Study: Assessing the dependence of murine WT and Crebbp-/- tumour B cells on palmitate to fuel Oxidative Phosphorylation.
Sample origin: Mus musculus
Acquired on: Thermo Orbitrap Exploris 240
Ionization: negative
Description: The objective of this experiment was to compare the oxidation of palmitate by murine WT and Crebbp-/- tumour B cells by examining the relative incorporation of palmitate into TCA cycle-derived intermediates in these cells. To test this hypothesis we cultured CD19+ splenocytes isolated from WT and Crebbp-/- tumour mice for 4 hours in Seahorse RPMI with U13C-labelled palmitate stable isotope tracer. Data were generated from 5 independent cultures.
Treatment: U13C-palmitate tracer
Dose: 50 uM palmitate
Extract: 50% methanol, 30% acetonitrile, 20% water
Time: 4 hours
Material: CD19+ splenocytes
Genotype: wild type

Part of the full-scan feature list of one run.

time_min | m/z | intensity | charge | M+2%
1.92 | 584.357 | 2.7e5 | - | -
1.92 | 165.058 | 1.2e5 | - | -
1.92 | 811.532 | 4.5e4 | - | -
1.92 | 104.987 | 4.2e4 | - | -
1.92 | 795.558 | 4.1e4 | - | -
1.92 | 141.021 | 3.9e4 | - | -
1.93 | 505.151 | 5.6e4 | - | -
1.93 | 220.179 | 5.3e4 | - | -
1.95 | 76.988 | 4.4e4 | - | -
1.95 | 356.101 | 3.9e4 | - | -
1.96 | 379.138 | 8.2e4 | - | -
1.98 | 220.062 | 1.2e5 | - | -
1.98 | 83.025 | 9.8e4 | - | -
1.98 | 92.022 | 7.3e4 | - | -
1.98 | 92.025 | 5.2e4 | - | -
1.98 | 239.087 | 3.7e4 | - | -
1.98 | 167.071 | 3.6e4 | - | -
1.99 | 71.014 | 1.6e5 | - | -
2.01 | 115.004 | 4.0e5 | - | -
2.01 | 176.010 | 2.0e5 | - | -
2.01 | 149.001 | 5.7e4 | - | -
2.01 | 107.050 | 3.8e4 | - | -
2.03 | 448.179 | 9.9e4 | - | -
2.03 | 259.073 | 8.4e4 | - | -
2.03 | 836.542 | 4.0e4 | - | -
2.04 | 73.030 | 4.6e5 | - | -
2.04 | 168.082 | 4.9e4 | - | -
2.04 | 154.947 | 4.5e4 | - | -
2.06 | 162.960 | 4.1e4 | - | -
2.07 | 172.958 | 2.2e5 | - | -
2.07 | 787.532 | 5.5e4 | - | -
2.07 | 207.050 | 4.2e4 | - | -
2.09 | 71.014 | 1.6e5 | - | -
2.09 | 226.007 | 4.0e4 | - | -
2.10 | 168.057 | 3.0e5 | - | -
2.12 | 116.035 | 3.7e4 | - | -
2.13 | 115.004 | 4.1e5 | - | -
2.13 | 165.058 | 1.3e5 | - | -
2.13 | 786.529 | 9.7e4 | - | -
2.13 | 185.112 | 5.2e4 | - | -
2.13 | 179.056 | 4.4e4 | - | -
2.13 | 266.011 | 4.1e4 | - | -
2.15 | 154.041 | 3.9e5 | - | -
2.16 | 103.999 | 2.9e5 | - | -
2.20 | 220.936 | 7.3e4 | - | -
2.20 | 491.991 | 4.8e4 | - | -
2.21 | 75.006 | 1.1e5 | - | -
2.21 | 194.906 | 9.6e4 | - | -
2.21 | 75.017 | 9.3e4 | - | -
2.23 | 100.946 | 4.4e5 | - | -
2.23 | 239.023 | 5.5e4 | - | -
2.23 | 858.609 | 4.6e4 | - | -
2.24 | 106.041 | 2.3e5 | - | -
2.24 | 91.030 | 6.3e4 | - | -
2.24 | 235.170 | 4.5e4 | - | -
2.24 | 166.061 | 3.8e4 | - | -
2.26 | 115.030 | 2.5e5 | - | -
2.27 | 80.965 | 6.6e5 | - | -
2.27 | 91.022 | 5.5e5 | - | -
2.29 | 392.031 | 5.4e4 | - | -
2.29 | 603.119 | 3.9e4 | - | -
2.30 | 165.058 | 1.4e5 | - | -
2.32 | 108.996 | 2.5e5 | - | -
2.32 | 207.012 | 7.2e4 | - | -
2.32 | 298.914 | 6.1e4 | - | -
2.34 | 115.030 | 3.1e5 | - | -
2.34 | 108.082 | 9.2e4 | - | -
2.34 | 82.043 | 4.4e4 | - | -
2.34 | 301.072 | 4.3e4 | - | -
2.35 | 301.217 | 7.8e4 | - | -
2.35 | 166.994 | 6.7e4 | - | -
2.35 | 254.221 | 4.7e4 | - | -
2.35 | 309.280 | 4.2e4 | - | -
2.37 | 75.010 | 2.0e5 | - | -
2.37 | 75.011 | 1.1e5 | - | -
2.37 | 167.108 | 4.0e4 | - | -
2.37 | 180.078 | 3.6e4 | - | -
2.38 | 267.233 | 4.7e4 | - | -
2.38 | 186.158 | 4.1e4 | - | -
2.40 | 269.249 | 4.6e5 | - | -
2.40 | 197.155 | 1.7e5 | - | -
2.40 | 83.025 | 9.3e4 | - | -
2.40 | 470.009 | 6.6e4 | - | -
2.41 | 281.249 | 6.2e5 | - | -
2.41 | 199.170 | 2.7e5 | 1 | -
2.41 | 185.118 | 1.8e5 | - | -
2.41 | 199.134 | 1.4e5 | - | -
2.41 | 293.176 | 1.3e5 | - | -
2.41 | 169.123 | 1.2e5 | - | -
2.41 | 106.041 | 9.3e4 | - | -
2.41 | 295.264 | 3.9e4 | - | -
2.43 | 73.030 | 5.2e5 | - | -
2.43 | 241.217 | 5.0e5 | 1 | -
2.43 | 213.186 | 2.5e5 | 1 | -
2.43 | 175.002 | 1.3e5 | - | -
2.43 | 213.150 | 1.1e5 | - | -
2.43 | 255.197 | 8.2e4 | - | -
2.43 | 163.088 | 6.1e4 | - | -
2.43 | 444.199 | 5.9e4 | - | -
2.43 | 239.202 | 5.2e4 | - | -
2.43 | 159.007 | 5.1e4 | - | -
2.43 | 311.223 | 3.7e4 | - | -
2.43 | 211.134 | 3.6e4 | - | -
2.44 | 135.971 | 5.4e5 | - | -
2.44 | 91.022 | 5.4e5 | - | -
2.44 | 129.092 | 3.0e5 | - | -
2.44 | 171.139 | 2.4e5 | - | -
2.44 | 133.077 | 1.4e5 | - | -
2.44 | 225.186 | 1.1e5 | - | -
2.44 | 203.155 | 9.6e4 | - | -
2.44 | 166.016 | 9.1e4 | - | -
2.44 | 258.921 | 9.0e4 | - | -
2.44 | 299.202 | 8.9e4 | - | -
2.44 | 297.280 | 7.3e4 | - | -
2.44 | 241.181 | 6.7e4 | - | -
2.44 | 82.043 | 6.2e4 | - | -
2.44 | 105.046 | 5.4e4 | - | -
2.44 | 155.108 | 5.3e4 | - | -
2.44 | 108.009 | 5.0e4 | - | -
2.44 | 191.119 | 4.7e4 | - | -
2.44 | 279.233 | 4.5e4 | - | -
2.46 | 185.155 | 2.7e5 | - | -
2.46 | 189.140 | 2.2e5 | 1 | -
2.46 | 196.025 | 1.8e5 | - | -
2.46 | 143.108 | 1.8e5 | - | -
2.46 | 175.124 | 1.1e5 | - | -
2.46 | 189.132 | 9.1e4 | - | -
2.46 | 270.252 | 9.1e4 | - | -
2.46 | 137.024 | 8.4e4 | - | -
2.46 | 410.042 | 7.8e4 | - | -
2.46 | 211.170 | 7.2e4 | - | -
2.46 | 222.041 | 6.4e4 | - | -
2.46 | 141.021 | 5.1e4 | - | -
2.47 | 94.066 | 5.3e5 | 1 | -
2.47 | 282.252 | 1.3e5 | - | -
2.47 | 162.982 | 8.4e4 | - | -
2.47 | 153.992 | 7.7e4 | - | -
2.47 | 190.016 | 5.7e4 | - | -
2.47 | 283.228 | 4.5e4 | - | -
2.47 | 76.988 | 4.2e4 | - | -
2.47 | 283.192 | 4.1e4 | - | -
2.47 | 325.311 | 3.9e4 | - | -
2.49 | 227.165 | 8.2e4 | - | -
2.49 | 147.093 | 5.4e4 | - | -
2.49 | 313.078 | 4.5e4 | - | -
2.49 | 213.015 | 3.8e4 | - | -
2.49 | 288.058 | 3.6e4 | - | -
2.51 | 277.145 | 6.1e4 | - | -
2.51 | 286.010 | 4.4e4 | - | -
2.51 | 845.574 | 4.1e4 | - | -
2.51 | 215.165 | 3.6e4 | - | -
2.52 | 194.119 | 1.3e5 | - | -
2.52 | 871.655 | 1.1e5 | - | -
2.52 | 276.932 | 1.0e5 | - | -
2.52 | 461.160 | 8.6e4 | - | -
2.52 | 246.057 | 5.2e4 | - | -
2.52 | 201.150 | 4.4e4 | - | -
2.52 | 255.160 | 4.2e4 | - | -
2.52 | 149.001 | 3.7e4 | - | -
2.52 | 116.007 | 3.7e4 | - | -
2.54 | 269.103 | 2.0e5 | - | -
2.54 | 265.148 | 1.8e5 | - | -
2.54 | 328.155 | 1.8e5 | - | -
2.54 | 79.957 | 1.2e5 | - | -
2.54 | 261.113 | 7.7e4 | - | -
2.54 | 317.139 | 7.7e4 | - | -
2.54 | 267.109 | 7.5e4 | - | -
2.54 | 221.155 | 7.5e4 | - | -
2.54 | 80.012 | 6.7e4 | - | -
2.54 | 197.958 | 5.9e4 | - | -
2.54 | 332.065 | 5.6e4 | - | -
2.54 | 826.663 | 5.4e4 | - | -
2.55 | 381.203 | 6.1e5 | 1 | -
2.55 | 325.184 | 5.6e5 | 1 | 5
2.55 | 73.030 | 5.4e5 | - | -
2.55 | 386.182 | 4.1e5 | 1 | -
2.55 | 171.012 | 3.6e5 | - | -
2.55 | 763.561 | 3.3e5 | 1 | -
2.55 | 339.200 | 2.9e5 | - | -
2.55 | 179.989 | 2.3e5 | - | -
2.55 | 198.954 | 2.3e5 | - | -
2.55 | 297.153 | 2.1e5 | 1 | -
2.55 | 873.671 | 1.9e5 | 1 | -
2.55 | 116.929 | 1.8e5 | - | -
2.55 | 342.135 | 1.3e5 | 1 | -
2.55 | 152.072 | 1.2e5 | - | -
2.55 | 239.112 | 1.2e5 | - | -
2.55 | 235.121 | 9.9e4 | - | -
2.55 | 162.031 | 9.1e4 | - | -
2.55 | 275.093 | 8.1e4 | - | -
2.55 | 240.143 | 7.4e4 | - | -
2.55 | 167.054 | 7.4e4 | - | -
2.55 | 473.282 | 6.9e4 | - | -
2.55 | 138.988 | 6.5e4 | - | -
2.55 | 149.072 | 5.2e4 | - | -
2.55 | 421.227 | 4.5e4 | - | -
2.55 | 253.087 | 4.0e4 | - | -
2.55 | 164.984 | 3.8e4 | - | -
2.57 | 154.087 | 2.6e5 | - | -
2.57 | 112.986 | 2.3e5 | - | -
